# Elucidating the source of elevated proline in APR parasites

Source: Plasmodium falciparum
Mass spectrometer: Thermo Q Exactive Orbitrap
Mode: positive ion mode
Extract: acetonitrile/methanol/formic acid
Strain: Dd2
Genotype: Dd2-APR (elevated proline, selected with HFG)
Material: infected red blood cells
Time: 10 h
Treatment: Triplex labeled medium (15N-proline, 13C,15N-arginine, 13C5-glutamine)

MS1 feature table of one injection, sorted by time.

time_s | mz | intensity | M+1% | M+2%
114 | 257.139 | 2.4e5 | - | -
114 | 450.203 | 2.3e5 | - | -
114 | 235.170 | 2.2e5 | - | -
114 | 230.103 | 2.2e5 | - | -
114 | 99.044 | 2.2e5 | - | -
114 | 293.211 | 2.1e5 | - | -
114 | 171.102 | 2.1e5 | - | -
114 | 488.359 | 2.1e5 | - | -
114 | 269.139 | 2.1e5 | - | -
114 | 159.117 | 2.1e5 | - | -
114 | 373.140 | 2.1e5 | - | -
114 | 239.165 | 2.1e5 | - | -
114 | 435.287 | 2.0e5 | - | -
114 | 299.259 | 2.0e5 | - | -
114 | 189.164 | 1.9e5 | - | -
114 | 167.143 | 1.8e5 | - | -
114 | 258.098 | 1.8e5 | - | -
114 | 153.128 | 1.8e5 | - | -
114 | 243.088 | 1.8e5 | - | -
114 | 324.290 | 1.8e5 | - | -
114 | 235.133 | 1.8e5 | - | -
114 | 528.235 | 1.7e5 | - | -
114 | 184.170 | 1.7e5 | - | -
114 | 339.290 | 9.0e5 | 35 | -
114 | 227.212 | 5.4e5 | - | -
114 | 153.091 | 4.8e5 | - | -
114 | 200.165 | 4.7e5 | - | -
114 | 97.101 | 4.6e5 | - | -
114 | 83.085 | 4.2e5 | - | -
114 | 258.207 | 4.0e5 | - | -
114 | 181.123 | 3.7e5 | - | -
114 | 139.112 | 3.4e5 | - | -
114 | 496.422 | 3.2e5 | - | -
114 | 111.117 | 3.1e5 | - | -
114 | 203.180 | 3.0e5 | - | -
114 | 512.417 | 2.6e5 | - | -
114 | 194.082 | 2.6e5 | - | -
114 | 397.383 | 2.3e5 | - | -
114 | 279.232 | 2.3e5 | - | -
114 | 570.459 | 2.1e5 | - | -
114 | 288.254 | 1.9e5 | - | -
114 | 219.175 | 1.9e5 | - | -
114 | 285.170 | 1.8e5 | - | -
114 | 285.134 | 1.7e5 | - | -
114 | 212.165 | 1.2e6 | - | -
114 | 167.107 | 4.8e5 | - | -
114 | 682.563 | 2.9e5 | - | -
114 | 651.536 | 2.5e5 | - | -
114 | 230.175 | 2.4e5 | - | -
114 | 359.124 | 2.3e5 | - | -
114 | 181.086 | 2.0e5 | - | -
114 | 624.508 | 1.9e5 | - | -
114 | 556.443 | 1.6e5 | - | -
115 | 625.520 | 1.0e6 | 49 | -
115 | 77.038 | 7.9e5 | - | -
115 | 361.140 | 7.7e5 | - | -
115 | 600.508 | 6.7e5 | - | -
115 | 627.536 | 6.6e5 | - | -
115 | 229.144 | 5.7e5 | - | -
115 | 573.489 | 4.3e5 | 40 | -
115 | 589.520 | 3.3e5 | - | -
115 | 591.536 | 2.6e5 | - | -
115 | 172.133 | 2.4e5 | - | -
115 | 213.113 | 2.3e5 | - | -
115 | 182.082 | 2.2e5 | - | -
115 | 240.087 | 2.0e5 | - | -
115 | 110.105 | 2.0e5 | - | -
115 | 271.154 | 1.9e5 | - | -
115 | 162.136 | 1.8e5 | - | -
115 | 317.114 | 1.7e5 | - | -
115 | 217.107 | 1.6e5 | - | -
115 | 341.306 | 6.2e5 | - | -
115 | 728.171 | 5.4e5 | 60 | -
115 | 195.123 | 3.8e5 | - | -
115 | 210.059 | 3.6e5 | - | -
115 | 653.551 | 2.8e5 | - | -
115 | 623.505 | 2.6e5 | - | -
115 | 170.027 | 2.3e5 | - | -
115 | 84.044 | 2.0e5 | - | -
115 | 125.060 | 1.8e5 | - | -
115 | 140.071 | 1.7e5 | - | -
115 | 195.158 | 1.6e5 | - | -
115 | 239.149 | 5.5e5 | - | -
115 | 597.489 | 3.3e5 | 59 | -
115 | 130.159 | 1.8e5 | - | -
116 | 83.060 | 8.4e5 | - | -
116 | 283.176 | 3.7e5 | - | -
116 | 199.170 | 3.6e5 | - | -
116 | 628.539 | 3.1e5 | - | -
116 | 299.149 | 3.0e5 | - | -
116 | 244.082 | 2.5e5 | - | -
116 | 142.997 | 2.0e5 | - | -
116 | 215.089 | 1.9e5 | - | -
116 | 607.558 | 1.9e5 | - | -
116 | 210.077 | 1.6e5 | - | -
116 | 550.629 | 2.9e5 | 40 | -
116 | 262.181 | 2.4e5 | - | -
116 | 230.140 | 2.3e5 | - | -
116 | 647.698 | 1.8e5 | - | -
116 | 140.107 | 1.1e6 | 9 | -
116 | 212.074 | 4.4e5 | - | -
116 | 119.069 | 3.6e5 | - | -
116 | 142.004 | 2.5e5 | - | -
116 | 170.118 | 2.1e5 | - | -
117 | 228.069 | 2.4e5 | - | -
117 | 80.948 | 2.9e5 | - | -
118 | 214.174 | 2.6e5 | - | -
119 | 448.052 | 3.3e5 | - | -
119 | 501.055 | 2.0e5 | - | -
119 | 338.051 | 7.3e5 | - | -
119 | 179.041 | 2.6e5 | - | -
119 | 391.054 | 1.6e5 | - | -
119 | 336.054 | 3.7e5 | - | -
119 | 442.060 | 1.8e5 | - | -
120 | 637.306 | 6.7e5 | 36 | -
120 | 340.048 | 5.2e5 | - | -
120 | 654.333 | 3.0e5 | 39 | -
120 | 165.076 | 2.8e5 | - | -
120 | 499.058 | 2.5e5 | - | -
120 | 446.054 | 4.8e5 | - | -
120 | 444.057 | 4.3e5 | - | -
120 | 177.044 | 2.7e5 | - | -
120 | 497.061 | 2.3e5 | - | -
120 | 612.557 | 2.2e5 | - | -
120 | 342.045 | 2.2e5 | - | -
120 | 393.051 | 1.8e5 | - | -
121 | 285.047 | 2.0e5 | - | -
121 | 638.573 | 2.3e5 | - | -
121 | 617.515 | 2.1e5 | - | -
123 | 123.092 | 3.5e5 | - | -
126 | 77.038 | 2.1e5 | - | -
127 | 462.350 | 2.6e5 | - | -
128 | 127.050 | 2.3e5 | - | -
131 | 118.066 | 8.0e5 | - | -
131 | 144.982 | 6.5e5 | 5 | 48
131 | 649.149 | 1.6e5 | - | -
133 | 74.352 | 3.1e5 | - | -
133 | 176.106 | 2.7e5 | - | -
134 | 399.251 | 3.3e5 | - | -
134 | 205.928 | 3.2e5 | - | -
134 | 186.981 | 2.2e5 | - | -
134 | 690.134 | 1.7e5 | - | -
134 | 140.996 | 1.6e5 | - | -
134 | 244.958 | 1.5e5 | - | -
134 | 139.988 | 6.0e5 | 8 | 39
134 | 184.986 | 4.9e5 | - | -
134 | 203.931 | 4.0e5 | - | -
134 | 664.138 | 2.4e5 | - | -
134 | 112.018 | 1.7e5 | - | -
134 | 111.020 | 6.1e5 | - | -
134 | 110.020 | 3.9e5 | - | -
134 | 182.986 | 3.2e5 | - | -
134 | 172.957 | 2.8e5 | - | -
134 | 98.512 | 2.4e5 | - | -
135 | 84.044 | 1.6e5 | - | -
135 | 256.227 | 7.4e5 | 20 | -
135 | 616.219 | 1.6e5 | - | -
135 | 333.145 | 1.6e5 | 31 | -
135 | 301.119 | 8.3e5 | 19 | -
136 | 229.180 | 4.5e5 | 19 | -
136 | 242.212 | 3.9e5 | 17 | -
136 | 250.178 | 2.5e5 | - | -
136 | 254.212 | 2.2e5 | - | -
136 | 129.091 | 1.7e5 | - | -
136 | 123.117 | 1.6e5 | - | -
136 | 109.101 | 5.8e5 | - | -
136 | 74.352 | 4.5e5 | - | -
136 | 151.148 | 3.0e5 | - | -
136 | 328.321 | 2.8e5 | 22 | -
136 | 133.101 | 2.3e5 | - | -
136 | 81.070 | 1.8e5 | - | -
136 | 135.117 | 1.8e5 | - | -
136 | 97.101 | 1.8e5 | - | -
136 | 490.385 | 1.7e5 | - | -
136 | 111.081 | 1.7e5 | - | -
136 | 137.096 | 1.7e5 | - | -
136 | 179.143 | 9.0e5 | 14 | -
136 | 95.086 | 4.5e5 | - | -
136 | 215.165 | 3.4e5 | 17 | -
136 | 119.086 | 2.7e5 | - | -
136 | 155.107 | 1.8e5 | - | -
136 | 197.154 | 1.1e6 | 20 | -
136 | 161.133 | 5.2e5 | 12 | -
136 | 98.060 | 1.8e5 | - | -
137 | 244.191 | 9.9e5 | 17 | -
137 | 415.212 | 5.8e5 | 26 | -
137 | 200.165 | 2.7e5 | - | -
137 | 207.160 | 1.6e5 | - | -
138 | 686.116 | 2.5e5 | - | -
138 | 212.165 | 5.1e5 | - | -
138 | 446.054 | 1.7e5 | - | -
139 | 77.038 | 2.2e5 | - | -
139 | 70.240 | 2.0e5 | - | -
139 | 557.160 | 1.6e5 | - | -
139 | 462.350 | 9.8e5 | - | -
139 | 72.460 | 3.6e5 | - | -
139 | 697.212 | 2.4e5 | - | -
139 | 570.172 | 2.1e5 | - | -
140 | 74.352 | 7.5e5 | - | -
140 | 675.139 | 4.4e5 | - | -
